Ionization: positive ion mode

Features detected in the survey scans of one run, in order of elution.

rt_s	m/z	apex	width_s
972	694.691	4.5e1	6
972	556.563	4.4e1	4
972	689.649	3.7e1	4
972	561.501	3.5e1	5
972	484.485	3.4e1	7
972	495.466	2.0e1	5
972	770.849	1.6e1	3
972	556.771	1.3e1	4
973	522.489	6.2e1	8
973	623.610	6.0e1	4
973	546.493	6.0e1	17
973	534.487	5.9e1	4
973	670.616	4.2e1	9
973	615.549	3.7e1	7
973	338.335	3.5e1	8
973	443.332	2.1e1	4
973	421.333	1.6e1	4
973	113.012	1.5e1	6
973	673.877	1.1e1	5
973	617.569	4.8e1	8
973	549.516	4.3e1	4
973	706.694	4.0e1	4
973	518.465	2.6e1	4
973	584.614	2.4e1	5
973	182.964	2.0e1	6
973	515.416	1.4e1	4
973	447.890	1.3e1	5
974	537.511	4.1e1	8
974	584.600	3.9e1	5
974	698.652	3.6e1	10
974	663.633	3.1e1	3
974	470.461	2.3e1	3
974	685.622	2.1e1	7
974	686.644	4.7e1	5
974	625.629	4.0e1	4
974	597.602	3.8e1	6
974	681.703	2.9e1	4
974	694.591	2.4e1	6
974	584.482	1.7e1	4
975	666.674	4.8e1	10
975	679.675	3.7e1	4
975	718.695	3.6e1	5
975	575.527	3.6e1	4
975	657.596	3.6e1	4
975	746.739	2.2e1	9
975	483.463	1.7e1	5
975	534.496	6.1e1	16
975	520.485	4.6e1	7
975	661.615	4.4e1	7
975	668.612	4.4e1	7
975	498.497	4.4e1	4
975	640.560	3.6e1	5
975	454.428	1.8e1	5
976	633.603	6.4e1	5
976	265.959	4.9e1	17
976	569.578	4.4e1	5
976	603.549	3.8e1	6
976	484.474	3.2e1	6
976	619.423	2.0e1	4
976	447.904	1.3e1	5
976	526.520	5.3e1	6
976	659.616	4.0e1	5
976	639.636	3.7e1	7
977	651.646	4.9e1	14
977	677.662	4.6e1	5
977	542.560	3.3e1	10
977	129.987	2.6e1	9
977	527.531	2.1e1	7
977	906.808	1.6e1	4
977	186.149	1.6e1	5
977	502.432	1.2e1	6
977	707.457	1.2e1	5
977	638.648	6.7e1	5
977	614.562	6.1e1	4
977	623.617	5.3e1	3
977	633.138	4.9e1	4
977	572.502	3.9e1	9
977	703.654	2.3e1	3
977	327.249	1.2e1	5
978	684.644	4.2e1	8
978	586.527	3.9e1	6
978	714.674	3.5e1	9
978	667.692	2.4e1	4
978	663.445	2.0e1	5
978	628.566	5.9e1	7
978	587.522	3.7e1	9
978	697.618	1.8e1	7
978	103.957	1.8e1	4
978	449.350	1.2e1	6
978	136.026	1.0e1	5
979	637.632	5.6e1	6
979	522.502	5.0e1	4
979	529.402	2.8e1	5
979	707.699	2.8e1	5
979	758.748	2.1e1	6
979	628.572	5.4e1	10
979	668.647	3.8e1	3
979	689.672	3.7e1	7
979	558.495	3.1e1	4
979	754.684	1.7e1	5
979	505.449	1.3e1	3
980	664.662	6.2e1	4
980	688.658	5.9e1	12
980	577.547	5.1e1	4
980	643.578	4.5e1	3
980	569.570	4.2e1	5
980	146.980	4.2e1	16
980	530.454	2.6e1	12
980	111.519	1.8e1	3
980	186.982	1.4e1	2
980	560.512	6.3e1	9
980	595.589	6.3e1	11
980	551.525	5.0e1	20
980	539.525	4.8e1	4
980	498.481	4.5e1	3
980	547.483	4.1e1	8
980	717.663	3.5e1	6
980	141.959	2.5e1	6
980	685.435	2.4e1	3
980	464.419	1.9e1	4
980	731.711	1.6e1	4
980	385.278	1.2e1	4
981	672.631	5.8e1	11
981	642.578	5.4e1	11
981	546.490	4.5e1	7
981	143.956	2.6e1	6
981	497.481	2.4e1	7
981	170.095	9.8e0	6
981	676.655	6.8e1	21
981	609.609	6.5e1	6
981	605.573	5.8e1	3
981	556.569	3.8e1	9
981	712.668	2.5e1	3
981	638.524	1.9e1	5
981	479.426	9.1e0	3
982	690.679	6.0e1	13
982	534.484	6.0e1	4
982	661.633	5.5e1	14
982	657.603	4.2e1	6
982	726.671	3.3e1	4
982	480.438	3.0e1	3
982	693.701	2.8e1	7
982	504.439	2.3e1	4
982	326.868	1.5e1	4
982	603.559	6.3e1	6
982	496.478	5.0e1	9
982	525.515	3.9e1	14
982	527.523	2.8e1	6
982	584.502	2.6e1	8
983	574.521	6.2e1	14
983	570.588	4.9e1	14
983	670.615	4.0e1	7
983	702.671	3.8e1	5
983	498.898	3.5e1	8
983	478.432	1.5e1	5
983	637.617	5.8e1	5
983	629.561	5.0e1	4
983	362.924	4.6e1	8
983	482.460	3.5e1	6
983	506.465	3.3e1	7
983	468.432	2.2e1	4
983	838.833	2.0e1	6
983	456.448	1.5e1	5
983	707.467	1.4e1	7
983	145.954	9.1e0	5
984	619.589	5.6e1	7
984	613.539	3.2e1	6
984	514.524	2.1e1	5
984	115.084	1.9e1	7
984	543.551	1.3e1	5
984	630.591	6.7e1	5
984	581.571	6.4e1	5
984	614.553	6.1e1	11
984	656.599	5.1e1	6
984	617.572	4.8e1	6
984	498.497	3.5e1	5
984	718.712	3.4e1	3
984	407.325	2.5e1	4
984	383.287	1.8e1	5
984	452.399	1.5e1	4
985	684.633	4.9e1	9
985	441.334	4.2e1	9
985	561.498	3.6e1	5
985	669.595	3.3e1	5
985	627.551	3.0e1	5
985	545.462	2.4e1	8
985	500.513	2.3e1	10
985	385.288	1.7e1	4
985	619.423	1.7e1	6
985	136.021	1.6e1	5
985	574.514	5.8e1	3
985	591.551	5.8e1	5
985	692.694	4.8e1	3
985	544.479	2.9e1	12
985	486.505	1.9e1	7
985	457.332	1.5e1	6
986	265.957	6.3e1	3
986	413.266	4.7e1	6
986	143.960	1.9e1	3
986	760.751	1.7e1	5
